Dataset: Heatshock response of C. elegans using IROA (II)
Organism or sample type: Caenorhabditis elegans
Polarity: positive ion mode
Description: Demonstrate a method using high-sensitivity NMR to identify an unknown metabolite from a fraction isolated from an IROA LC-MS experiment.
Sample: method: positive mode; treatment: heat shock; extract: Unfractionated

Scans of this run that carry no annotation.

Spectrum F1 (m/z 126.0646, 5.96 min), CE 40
strong (>30%): 98.0696 126.0646 97.0663
medium (5-30%): 84.9597 70.0554
weak (<5%): 96.0629 82.0651 81.0143 81.0700 124.0393

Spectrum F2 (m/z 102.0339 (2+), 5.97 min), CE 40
strong (>30%): 100.0757 56.9651 79.0179
medium (5-30%): 58.5049 67.5100 70.0127 88.0232 60.0447 76.5152 59.0607

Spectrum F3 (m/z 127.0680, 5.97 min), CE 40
strong (>30%): 127.0679 98.0697
medium (5-30%): 97.0663 82.0652 84.9597 70.0555
weak (<5%): 125.0611 81.0700 71.0493

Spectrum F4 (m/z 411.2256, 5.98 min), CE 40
strong (>30%): 127.0679 126.0646
medium (5-30%): 260.1594 116.0883 259.1558 87.0901 91.1133 86.0964 128.0520
weak (<5%): 115.0849 125.0613 74.0786 86.0868 76.0942

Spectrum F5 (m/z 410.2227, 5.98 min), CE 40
strong (>30%): 127.0679 126.0646
medium (5-30%): 259.1559 260.1594 86.0964 116.0882 91.1132 87.0901 125.0613
weak (<5%): 128.0519 115.0849 258.1528 86.0867 74.0786 76.0943

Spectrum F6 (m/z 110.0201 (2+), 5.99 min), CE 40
strong (>30%): 87.0041 113.9638
medium (5-30%): 77.9989 131.9744 96.0094 88.0042 87.5059
weak (<5%): 86.0064 98.5122 86.5055 88.5030

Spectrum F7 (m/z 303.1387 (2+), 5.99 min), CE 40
strong (>30%): 127.0680 126.0646 88.0660 129.0917
medium (5-30%): 59.0679 128.0883 98.0697 87.0627 125.0613
weak (<5%): 102.0453 106.0765 58.0646 146.1183 101.0419

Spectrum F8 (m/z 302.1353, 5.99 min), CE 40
strong (>30%): 127.0680 126.0646 88.0660 129.0917
medium (5-30%): 59.0680 98.0697 128.0884 87.0626 125.0612
weak (<5%): 102.0452 119.0492 97.0663 58.0646 106.0766

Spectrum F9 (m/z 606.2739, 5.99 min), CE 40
strong (>30%): 127.0679
medium (5-30%): 126.0647 88.0660 59.0680
weak (<5%): 214.1266 87.0626 129.0918

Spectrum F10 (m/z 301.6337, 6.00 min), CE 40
strong (>30%): 127.0679 126.0646 88.0660
medium (5-30%): 129.0917 59.0680 128.0883 98.0697 87.0626 125.0613 119.0491 97.0663 106.0767 58.0646
weak (<5%): 102.0453 101.0420

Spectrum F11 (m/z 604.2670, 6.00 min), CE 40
strong (>30%): 127.0679 126.0646
medium (5-30%): 88.0659 125.0613 87.0626 59.0679
weak (<5%): 129.0918 213.1232 214.1263

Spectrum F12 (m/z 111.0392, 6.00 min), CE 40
strong (>30%): 87.0041
medium (5-30%): 77.9988 96.0093
weak (<5%): 88.0040
